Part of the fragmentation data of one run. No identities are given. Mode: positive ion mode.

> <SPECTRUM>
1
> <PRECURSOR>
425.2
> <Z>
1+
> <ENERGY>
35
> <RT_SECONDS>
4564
pk 163.1 4
pk 193.0 7
pk 209.2 3
pk 221.3 4
pk 238.9 4
pk 256.0 4
pk 267.2 4
pk 279.4 4
pk 281.4 4
pk 293.2 6
pk 295.3 5
pk 305.0 4
pk 322.5 6
pk 353.3 7
pk 365.4 9
pk 367.3 9
pk 379.3 8
pk 381.4 3
pk 389.3 10
pk 395.2 4
pk 406.7 19
pk 407.3 100

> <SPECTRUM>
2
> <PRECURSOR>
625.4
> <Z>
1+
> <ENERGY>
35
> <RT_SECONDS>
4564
pk 265.1 9
pk 293.2 12
pk 339.0 23
pk 345.1 13
pk 393.6 7
pk 395.4 18
pk 401.4 11
pk 413.4 17
pk 453.6 9
pk 457.3 7
pk 459.6 7
pk 465.5 8
pk 481.5 7
pk 495.4 12
pk 535.4 8
pk 537.4 24
pk 551.3 6
pk 576.1 7
pk 579.5 6
pk 591.3 9
pk 594.3 8
pk 607.3 100

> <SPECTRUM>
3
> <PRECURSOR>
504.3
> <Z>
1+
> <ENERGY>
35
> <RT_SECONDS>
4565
pk 146.9 4
pk 163.1 3
pk 191.0 5
pk 207.1 19
pk 219.0 5
pk 251.0 32
pk 263.1 5
pk 279.1 9
pk 294.9 7
pk 307.0 3
pk 338.8 11
pk 351.0 3
pk 394.7 4
pk 397.1 7
pk 426.3 4
pk 427.0 9
pk 468.1 20
pk 468.9 100

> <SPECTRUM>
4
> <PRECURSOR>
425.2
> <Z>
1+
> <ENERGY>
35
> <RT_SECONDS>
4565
pk 193.1 6
pk 195.0 5
pk 205.1 6
pk 206.9 5
pk 237.2 6
pk 267.1 8
pk 277.1 6
pk 279.1 8
pk 281.5 7
pk 282.3 6
pk 294.8 7
pk 309.2 6
pk 337.4 9
pk 351.3 8
pk 365.4 10
pk 367.2 15
pk 368.7 7
pk 379.3 12
pk 381.4 7
pk 395.1 6
pk 406.4 6
pk 407.3 100

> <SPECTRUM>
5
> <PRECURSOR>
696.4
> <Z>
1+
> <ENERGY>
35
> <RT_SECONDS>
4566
pk 207.3 17
pk 265.2 13
pk 288.1 20
pk 293.3 14
pk 337.4 14
pk 338.1 23
pk 340.2 30
pk 393.6 12
pk 410.0 14
pk 443.1 16
pk 466.5 11
pk 499.3 32
pk 516.1 13
pk 582.3 12
pk 597.5 13
pk 606.2 16
pk 624.3 18
pk 636.3 23
pk 647.0 20
pk 661.5 61
pk 678.3 100
pk 679.0 17

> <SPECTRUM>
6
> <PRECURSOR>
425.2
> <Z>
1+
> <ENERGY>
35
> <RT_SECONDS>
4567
pk 122.9 3
pk 208.5 3
pk 219.0 4
pk 251.3 6
pk 253.2 4
pk 261.1 4
pk 265.2 3
pk 281.3 4
pk 293.3 6
pk 295.2 9
pk 307.3 5
pk 313.2 7
pk 339.3 3
pk 365.3 4
pk 367.3 14
pk 379.4 5
pk 382.7 4
pk 407.2 100
pk 408.1 3
pk 416.3 3
pk 424.9 6

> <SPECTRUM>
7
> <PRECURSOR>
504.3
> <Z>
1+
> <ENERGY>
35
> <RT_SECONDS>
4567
pk 147.0 3
pk 163.0 4
pk 191.2 3
pk 207.1 20
pk 219.1 5
pk 251.0 31
pk 263.0 4
pk 279.2 6
pk 294.9 9
pk 338.1 3
pk 339.0 14
pk 350.9 8
pk 394.9 3
pk 396.9 4
pk 426.1 3
pk 426.8 9
pk 468.1 12
pk 469.0 100
pk 486.4 4

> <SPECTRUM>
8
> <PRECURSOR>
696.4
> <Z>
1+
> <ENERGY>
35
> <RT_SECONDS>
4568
pk 310.3 17
pk 315.3 24
pk 337.8 23
pk 339.9 84
pk 355.2 18
pk 394.4 16
pk 453.6 17
pk 466.9 21
pk 498.9 17
pk 515.6 16
pk 526.3 13
pk 548.3 13
pk 563.0 18
pk 587.1 22
pk 594.2 14
pk 597.9 15
pk 607.9 16
pk 609.1 36
pk 661.5 18
pk 677.8 100
pk 678.8 76
pk 679.5 16

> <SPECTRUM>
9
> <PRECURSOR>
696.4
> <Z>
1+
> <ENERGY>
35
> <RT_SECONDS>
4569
pk 321.4 15
pk 324.1 13
pk 337.2 43
pk 339.5 27
pk 340.1 22
pk 355.4 21
pk 364.3 13
pk 416.5 13
pk 487.6 19
pk 499.2 100
pk 534.5 15
pk 552.1 15
pk 597.5 16
pk 606.3 17
pk 636.3 22
pk 638.6 15
pk 643.0 18
pk 653.0 16
pk 661.6 19
pk 665.5 14
pk 678.3 84
pk 679.0 18

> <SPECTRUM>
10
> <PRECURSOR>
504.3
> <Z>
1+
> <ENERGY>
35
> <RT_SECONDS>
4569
pk 147.0 4
pk 206.9 14
pk 219.1 5
pk 251.0 27
pk 263.0 5
pk 279.0 5
pk 295.0 6
pk 338.6 7
pk 350.7 5
pk 394.8 4
pk 396.6 3
pk 397.2 4
pk 426.9 9
pk 468.7 100

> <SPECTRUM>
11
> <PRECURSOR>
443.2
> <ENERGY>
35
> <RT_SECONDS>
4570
pk 169.0 10
pk 197.3 13
pk 205.2 53
pk 209.0 19
pk 211.1 12
pk 229.3 10
pk 279.3 20
pk 295.1 17
pk 297.4 10
pk 303.5 10
pk 309.3 17
pk 311.2 23
pk 313.3 12
pk 337.2 22
pk 368.8 39
pk 381.4 10
pk 383.1 18
pk 397.2 47
pk 400.0 13
pk 407.6 12
pk 413.4 23
pk 425.4 100

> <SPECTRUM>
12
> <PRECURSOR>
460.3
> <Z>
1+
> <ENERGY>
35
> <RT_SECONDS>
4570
pk 208.0 4
pk 209.1 17
pk 296.3 6
pk 297.0 5
pk 352.8 4
pk 384.8 10
pk 424.9 4
pk 426.3 46
pk 427.0 100
pk 444.4 3

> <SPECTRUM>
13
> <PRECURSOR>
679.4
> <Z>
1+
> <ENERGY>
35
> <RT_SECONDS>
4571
pk 233.1 27
pk 271.2 100
pk 328.0 21
pk 346.2 14
pk 368.2 14
pk 376.3 17
pk 380.4 16
pk 409.2 19
pk 495.2 14
pk 499.2 13
pk 507.3 20
pk 535.6 50
pk 547.3 22
pk 563.3 17
pk 575.5 15
pk 593.0 18
pk 617.0 15
pk 619.5 13
pk 621.1 13
pk 645.5 17
pk 660.6 27
pk 661.5 47

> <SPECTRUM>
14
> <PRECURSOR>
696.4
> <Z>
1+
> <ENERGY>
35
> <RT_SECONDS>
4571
pk 254.9 10
pk 267.3 23
pk 271.1 22
pk 309.2 10
pk 317.4 23
pk 355.5 13
pk 425.2 13
pk 485.3 35
pk 554.4 24
pk 565.1 64
pk 567.3 21
pk 581.2 20
pk 593.5 12
pk 598.6 14
pk 609.4 11
pk 611.3 11
pk 635.5 12
pk 651.5 11
pk 661.1 11
pk 662.2 13
pk 667.0 12
pk 679.5 100

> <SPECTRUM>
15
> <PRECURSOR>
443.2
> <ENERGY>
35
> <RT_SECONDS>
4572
pk 154.0 24
pk 205.1 30
pk 211.0 31
pk 213.2 20
pk 237.1 54
pk 253.1 15
pk 255.1 44
pk 262.8 23
pk 297.2 33
pk 299.1 34
pk 307.3 17
pk 310.6 38
pk 311.5 35
pk 312.9 30
pk 353.0 35
pk 369.4 48
pk 383.2 47
pk 385.3 42
pk 394.9 19
pk 397.3 86
pk 425.4 100
pk 433.7 16

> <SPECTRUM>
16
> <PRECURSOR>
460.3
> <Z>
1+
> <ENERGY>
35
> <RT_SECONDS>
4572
pk 208.1 4
pk 209.1 10
pk 296.8 6
pk 385.0 4
pk 425.4 4
pk 426.8 100

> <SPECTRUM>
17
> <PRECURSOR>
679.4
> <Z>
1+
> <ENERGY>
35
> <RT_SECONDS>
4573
pk 224.0 37
pk 271.1 89
pk 272.1 28
pk 333.1 39
pk 367.2 36
pk 385.6 30
pk 433.2 32
pk 469.0 52
pk 477.0 55
pk 485.4 30
pk 507.2 42
pk 522.7 23
pk 536.7 71
pk 549.1 48
pk 584.1 29
pk 591.1 23
pk 621.3 57
pk 635.1 26
pk 643.5 55
pk 661.1 100
pk 661.7 44
pk 662.7 26

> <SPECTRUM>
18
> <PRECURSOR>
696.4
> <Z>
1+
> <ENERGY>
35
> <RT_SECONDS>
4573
pk 293.3 15
pk 297.6 18
pk 316.9 45
pk 325.6 14
pk 338.4 32
pk 341.2 21
pk 348.8 15
pk 355.2 21
pk 447.6 23
pk 467.5 17
pk 485.2 43
pk 503.4 18
pk 521.3 16
pk 537.5 14
pk 549.4 19
pk 563.7 14
pk 565.1 57
pk 599.4 47
pk 634.3 19
pk 636.9 18
pk 662.3 33
pk 679.3 100

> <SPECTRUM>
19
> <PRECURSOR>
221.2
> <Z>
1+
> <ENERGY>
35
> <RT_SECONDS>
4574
pk 105.0 20
pk 106.0 24
pk 123.0 77
pk 123.9 100

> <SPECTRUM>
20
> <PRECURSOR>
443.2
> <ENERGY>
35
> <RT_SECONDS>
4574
pk 146.9 12
pk 161.2 20
pk 196.7 12
pk 205.0 15
pk 221.3 13
pk 237.1 26
pk 239.2 38
pk 255.2 18
pk 280.0 12
pk 296.4 13
pk 297.4 15
pk 311.1 21
pk 361.2 17
pk 369.2 34
pk 379.3 13
pk 384.9 13
pk 397.1 67
pk 407.2 15
pk 408.1 24
pk 411.6 18
pk 413.5 33
pk 425.5 100

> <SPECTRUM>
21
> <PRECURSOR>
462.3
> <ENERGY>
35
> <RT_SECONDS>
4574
pk 208.1 5
pk 209.1 13
pk 296.1 3
pk 296.9 7
pk 384.9 8
pk 424.7 3
pk 426.1 27
pk 426.9 100

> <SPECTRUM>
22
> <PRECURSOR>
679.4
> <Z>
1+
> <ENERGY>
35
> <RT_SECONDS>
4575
pk 271.0 100
pk 281.0 11
pk 309.5 14
pk 335.2 11
pk 349.5 19
pk 376.9 14
pk 385.5 20
pk 401.3 25
pk 403.2 35
pk 499.7 12
pk 515.8 11
pk 517.5 27
pk 541.3 14
pk 551.2 15
pk 568.8 12
pk 575.3 13
pk 605.3 39
pk 619.1 28
pk 621.4 17
pk 635.7 13
pk 660.9 38
pk 661.5 54

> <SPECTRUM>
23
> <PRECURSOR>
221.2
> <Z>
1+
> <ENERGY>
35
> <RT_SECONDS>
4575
pk 104.9 18
pk 106.0 26
pk 123.0 86
pk 124.0 100

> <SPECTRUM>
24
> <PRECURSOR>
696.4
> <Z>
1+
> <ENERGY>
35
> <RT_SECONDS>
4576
pk 240.8 34
pk 317.0 84
pk 340.2 26
pk 341.1 59
pk 393.4 51
pk 407.1 26
pk 467.3 54
pk 481.3 33
pk 500.7 28
pk 507.5 36
pk 517.3 47
pk 565.2 25
pk 581.4 28
pk 609.4 62
pk 623.0 26
pk 625.6 45
pk 635.2 55
pk 637.6 33
pk 662.3 29
pk 678.4 43
pk 679.4 100
pk 688.1 33

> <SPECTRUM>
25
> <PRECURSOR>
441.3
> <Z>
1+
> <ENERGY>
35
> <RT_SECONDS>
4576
pk 205.0 14
pk 221.2 62
pk 226.3 14
pk 247.0 10
pk 251.2 10
pk 269.1 13
pk 271.2 13
pk 279.3 11
pk 283.4 14
pk 288.7 15
pk 297.3 9
pk 303.1 7
pk 311.3 11
pk 319.3 17
pk 359.8 9
pk 367.2 18
pk 382.9 18
pk 395.6 12
pk 397.4 16
pk 405.1 7
pk 411.3 22
pk 423.2 100

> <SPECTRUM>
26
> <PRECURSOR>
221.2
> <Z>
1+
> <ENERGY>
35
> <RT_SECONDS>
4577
pk 105.0 22
pk 105.9 25
pk 123.0 77
pk 124.0 100

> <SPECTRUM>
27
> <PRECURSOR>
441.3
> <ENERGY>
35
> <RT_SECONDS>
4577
pk 205.1 38
pk 221.2 100
pk 226.3 23
pk 237.1 49
pk 243.1 17
pk 251.0 40
pk 265.1 24
pk 295.2 20
pk 298.5 28
pk 309.1 41
pk 311.2 17
pk 341.4 30
pk 351.4 18
pk 353.4 19
pk 367.8 14
pk 383.2 37
pk 397.5 18
pk 399.4 15
pk 401.0 30
pk 411.4 35
pk 423.4 75
pk 424.3 35

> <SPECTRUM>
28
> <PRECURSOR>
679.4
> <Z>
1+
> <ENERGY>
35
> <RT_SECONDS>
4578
pk 191.2 49
pk 263.0 31
pk 271.0 20
pk 324.2 17
pk 349.5 16
pk 376.8 23
pk 394.1 28
pk 397.1 46
pk 427.1 19
pk 469.5 17
pk 483.8 21
pk 490.7 42
pk 520.2 20
pk 527.0 21
pk 549.3 26
pk 563.3 31
pk 573.1 21
pk 592.6 16
pk 604.2 36
pk 618.4 19
pk 619.3 19
pk 662.5 100

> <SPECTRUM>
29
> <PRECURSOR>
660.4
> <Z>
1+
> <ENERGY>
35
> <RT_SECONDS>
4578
pk 259.1 6
pk 263.4 6
pk 337.3 35
pk 353.3 11
pk 371.3 13
pk 379.2 6
pk 389.4 5
pk 391.1 6
pk 407.3 6
pk 421.4 8
pk 428.4 4
pk 433.4 5
pk 445.4 38
pk 446.4 6
pk 463.3 60
pk 464.4 82
pk 481.4 47
pk 499.2 7
pk 607.7 19
pk 608.4 100
pk 625.8 5
pk 643.3 10

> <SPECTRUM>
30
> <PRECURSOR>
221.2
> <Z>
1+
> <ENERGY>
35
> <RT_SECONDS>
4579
pk 104.9 24
pk 123.0 100

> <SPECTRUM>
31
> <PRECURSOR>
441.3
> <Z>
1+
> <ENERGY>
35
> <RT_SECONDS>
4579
pk 187.3 5
pk 209.0 8
pk 221.3 100
pk 225.2 3
pk 226.2 11
pk 243.1 5
pk 293.2 6
pk 295.0 4
pk 297.5 4
pk 298.3 4
pk 311.4 9
pk 327.2 10
pk 335.6 4
pk 363.3 4
pk 372.2 3
pk 381.4 13
pk 396.4 4
pk 411.4 6
pk 413.4 4
pk 423.3 45
pk 425.3 3

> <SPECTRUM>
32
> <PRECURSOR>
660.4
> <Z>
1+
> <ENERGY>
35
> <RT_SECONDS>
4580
pk 445.4 22
pk 463.3 95
pk 607.4 100
pk 625.0 5

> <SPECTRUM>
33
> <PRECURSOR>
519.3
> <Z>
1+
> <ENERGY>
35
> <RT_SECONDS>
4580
pk 185.0 33
pk 271.1 31
pk 433.0 7
pk 501.3 100

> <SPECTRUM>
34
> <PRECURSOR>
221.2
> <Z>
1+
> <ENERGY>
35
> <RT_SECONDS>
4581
pk 105.0 25
pk 122.9 100

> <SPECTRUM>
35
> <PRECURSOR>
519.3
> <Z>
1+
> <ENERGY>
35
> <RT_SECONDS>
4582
pk 185.0 33
pk 271.0 22
pk 433.1 5
pk 501.3 100

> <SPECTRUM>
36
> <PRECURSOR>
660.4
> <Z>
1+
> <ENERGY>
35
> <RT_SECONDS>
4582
pk 445.4 17
pk 463.3 88
pk 607.3 100
pk 624.8 3

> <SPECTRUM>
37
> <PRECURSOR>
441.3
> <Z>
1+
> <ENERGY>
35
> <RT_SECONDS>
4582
pk 205.1 15
pk 221.1 55
pk 222.2 100
pk 225.5 7
pk 282.0 10
pk 296.2 8
pk 308.3 15
pk 319.2 7
pk 330.4 6
pk 338.7 6
pk 342.1 7
pk 352.1 14
pk 368.4 11
pk 382.7 8
pk 384.8 8
pk 393.1 8
pk 396.2 27
pk 401.0 8
pk 406.5 19
pk 424.6 41
pk 427.0 6
pk 431.3 9

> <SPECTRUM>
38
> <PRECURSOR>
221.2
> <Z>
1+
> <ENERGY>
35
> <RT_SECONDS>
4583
pk 104.9 24
pk 122.9 100

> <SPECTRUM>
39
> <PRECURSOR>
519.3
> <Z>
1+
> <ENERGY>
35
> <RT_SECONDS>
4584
pk 185.0 31
pk 271.1 13
pk 501.2 100

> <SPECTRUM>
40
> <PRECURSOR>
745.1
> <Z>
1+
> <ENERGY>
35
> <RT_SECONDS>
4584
pk 673.9 3
pk 703.9 100
pk 720.9 4
pk 721.6 8

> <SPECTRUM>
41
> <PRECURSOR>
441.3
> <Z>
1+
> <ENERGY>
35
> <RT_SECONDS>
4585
pk 172.2 4
pk 221.2 100
pk 222.1 46
pk 239.5 6
pk 254.3 4
pk 278.5 3
pk 284.0 3
pk 312.4 7
pk 340.7 4
pk 350.7 9
pk 354.2 5
pk 364.4 4
pk 368.1 7
pk 383.6 6
pk 395.9 3
pk 401.0 4
pk 411.8 5
pk 424.2 6
pk 425.4 3

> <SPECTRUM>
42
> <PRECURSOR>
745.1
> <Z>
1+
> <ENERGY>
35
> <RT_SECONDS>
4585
pk 674.0 4
pk 704.0 100
pk 721.6 14

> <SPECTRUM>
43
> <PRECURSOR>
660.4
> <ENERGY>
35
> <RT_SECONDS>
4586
pk 445.4 20
pk 463.4 74
pk 607.3 100
pk 624.8 3
pk 642.2 4

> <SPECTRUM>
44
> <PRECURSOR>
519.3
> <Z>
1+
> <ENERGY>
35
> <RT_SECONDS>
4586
pk 185.0 42
pk 186.1 6
pk 271.0 4
pk 272.1 5
pk 501.5 26
pk 502.4 100

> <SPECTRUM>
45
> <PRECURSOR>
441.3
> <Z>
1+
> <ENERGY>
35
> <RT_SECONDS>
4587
pk 221.2 93
pk 222.2 100
pk 312.4 3
pk 336.2 3
pk 367.2 5
pk 386.2 4
pk 401.4 3
pk 419.3 7
pk 424.2 8
pk 425.3 4

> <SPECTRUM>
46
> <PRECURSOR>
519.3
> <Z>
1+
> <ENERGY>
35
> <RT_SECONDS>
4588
pk 185.0 36
pk 186.1 6
pk 271.0 4
pk 272.1 6
pk 501.5 26
pk 502.4 100

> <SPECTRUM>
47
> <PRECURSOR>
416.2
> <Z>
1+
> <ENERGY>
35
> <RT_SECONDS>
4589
pk 309.0 3
pk 380.4 28
pk 381.1 100
pk 398.0 27
pk 398.9 27

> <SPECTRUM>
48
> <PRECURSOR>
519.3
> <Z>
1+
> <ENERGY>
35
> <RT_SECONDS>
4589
pk 185.0 42
pk 186.1 7
pk 272.1 4
pk 501.5 45
pk 502.4 100

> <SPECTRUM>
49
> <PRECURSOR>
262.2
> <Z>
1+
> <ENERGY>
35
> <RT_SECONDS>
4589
pk 122.2 7
pk 126.2 11
pk 135.1 10
pk 144.3 11
pk 145.0 30
pk 146.0 21
pk 147.2 12
pk 162.9 13
pk 164.0 25
pk 171.0 9
pk 176.4 12
pk 187.0 8
pk 203.3 24
pk 206.1 30
pk 216.2 16
pk 226.2 18
pk 227.3 14
pk 244.2 100
pk 247.2 64
pk 251.2 8
pk 253.0 9
pk 255.9 12

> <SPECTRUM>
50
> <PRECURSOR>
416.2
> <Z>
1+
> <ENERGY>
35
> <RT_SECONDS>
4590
pk 339.1 4
pk 380.8 100
pk 398.0 13
pk 398.6 18
pk 416.2 4

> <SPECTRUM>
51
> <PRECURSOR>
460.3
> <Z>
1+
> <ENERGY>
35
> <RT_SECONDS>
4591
pk 207.1 17
pk 251.0 3
pk 294.9 9
pk 350.1 4
pk 353.0 6
pk 382.4 5
pk 383.1 8
pk 424.4 35
pk 425.0 100
pk 442.4 4

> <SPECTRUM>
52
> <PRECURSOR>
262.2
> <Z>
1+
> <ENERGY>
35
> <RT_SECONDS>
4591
pk 117.1 12
pk 145.1 19
pk 146.0 28
pk 149.8 17
pk 164.1 32
pk 177.6 25
pk 191.2 10
pk 203.2 35
pk 205.3 9
pk 206.1 54
pk 216.0 12
pk 218.0 6
pk 220.3 9
pk 226.2 7
pk 227.8 11
pk 234.0 36
pk 241.0 9
pk 244.2 100
pk 245.1 20
pk 247.0 25
pk 252.6 5
pk 262.2 24

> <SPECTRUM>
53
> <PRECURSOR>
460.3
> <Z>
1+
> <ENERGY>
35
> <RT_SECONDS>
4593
pk 147.0 3
pk 207.1 21
pk 251.2 3
pk 294.9 7
pk 382.8 10
pk 424.2 22
pk 424.9 100
pk 442.5 5

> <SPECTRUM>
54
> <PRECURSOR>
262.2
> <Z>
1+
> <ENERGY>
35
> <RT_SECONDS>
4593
pk 109.1 15
pk 117.9 9
pk 145.3 45
pk 146.1 100
pk 160.1 14
pk 162.9 17
pk 164.0 43
pk 186.2 17
pk 195.2 19
pk 202.1 46
pk 205.6 46
pk 206.3 90
pk 218.6 31
pk 220.2 16
pk 226.3 15
pk 234.3 19
pk 235.9 18
pk 238.2 16
pk 244.2 44
pk 247.1 71
pk 248.1 17
pk 262.2 10

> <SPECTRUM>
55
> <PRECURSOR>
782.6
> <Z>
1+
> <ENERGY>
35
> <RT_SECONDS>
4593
pk 317.2 16
pk 320.3 14
pk 351.3 36
pk 355.4 36
pk 413.4 21
pk 458.8 15
pk 492.7 19
pk 502.3 83
pk 512.1 14
pk 520.5 94
pk 522.2 13
pk 562.3 13
pk 580.5 50
pk 613.5 22
pk 620.6 100
pk 643.5 31
pk 690.0 20
pk 696.5 17
pk 724.3 94
pk 747.1 23
pk 752.3 20
pk 764.7 33

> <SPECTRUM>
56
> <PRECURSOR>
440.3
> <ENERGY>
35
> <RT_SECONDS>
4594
pk 183.1 22
pk 225.1 28
pk 235.0 16
pk 267.9 31
pk 274.0 15
pk 282.3 19
pk 294.5 50
pk 333.0 23
pk 336.1 19
pk 338.4 27
pk 359.4 32
pk 366.5 17
pk 380.3 53
pk 381.2 22
pk 381.9 42
pk 404.3 22
pk 409.2 16
pk 422.5 100

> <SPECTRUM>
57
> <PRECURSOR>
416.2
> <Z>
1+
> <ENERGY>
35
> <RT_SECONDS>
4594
pk 142.1 8
pk 173.1 7
pk 211.0 11
pk 213.2 9
pk 249.1 10
pk 251.3 10
pk 259.1 9
pk 283.0 13
pk 287.0 16
pk 299.3 12
pk 327.2 8
pk 329.1 13
pk 333.1 17
pk 345.2 26
pk 346.0 8
pk 371.4 20
pk 381.7 100
pk 382.5 11
pk 393.9 7
pk 398.4 8
pk 399.3 44
pk 400.1 11

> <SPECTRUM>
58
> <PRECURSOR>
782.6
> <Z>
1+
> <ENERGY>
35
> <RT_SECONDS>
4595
pk 339.0 24
pk 368.1 17
pk 435.3 17
pk 438.9 13
pk 451.6 12
pk 475.6 28
pk 477.3 16
pk 492.3 27
pk 494.4 25
pk 502.3 100
pk 520.5 73
pk 553.3 19
pk 563.2 37
pk 567.5 11
pk 602.5 17
pk 620.4 68
pk 626.7 31
pk 648.0 22
pk 665.2 21
pk 666.5 22
pk 691.9 25
pk 764.4 45

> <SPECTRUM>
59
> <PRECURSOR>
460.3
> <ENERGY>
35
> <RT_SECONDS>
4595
pk 207.0 15
pk 250.9 6
pk 294.8 8
pk 351.0 4
pk 382.7 7
pk 424.3 34
pk 425.1 100
pk 442.6 3
pk 449.2 3

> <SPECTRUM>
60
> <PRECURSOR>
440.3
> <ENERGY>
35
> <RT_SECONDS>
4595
pk 165.1 14
pk 237.2 45
pk 280.3 31
pk 287.0 36
pk 296.4 12
pk 308.0 12
pk 311.0 13
pk 324.6 15
pk 325.6 16
pk 333.2 14
pk 338.3 15
pk 366.3 19
pk 379.2 21
pk 387.4 26
pk 394.2 20
pk 395.2 19
pk 404.4 13
pk 411.4 26
pk 412.3 57
pk 413.7 28
pk 422.1 100
pk 423.0 26

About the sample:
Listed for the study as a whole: Petroselinum crispum, blank sample
Acquired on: LTQ-FT (Thermo Fisher Scientific)
This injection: cultivar: Paramount; organism: Petroselinum crispum; treatment: greenhouse grown, 15N labeled; tissue: shoot
Project: LC-MS analysis of parsley
Accession: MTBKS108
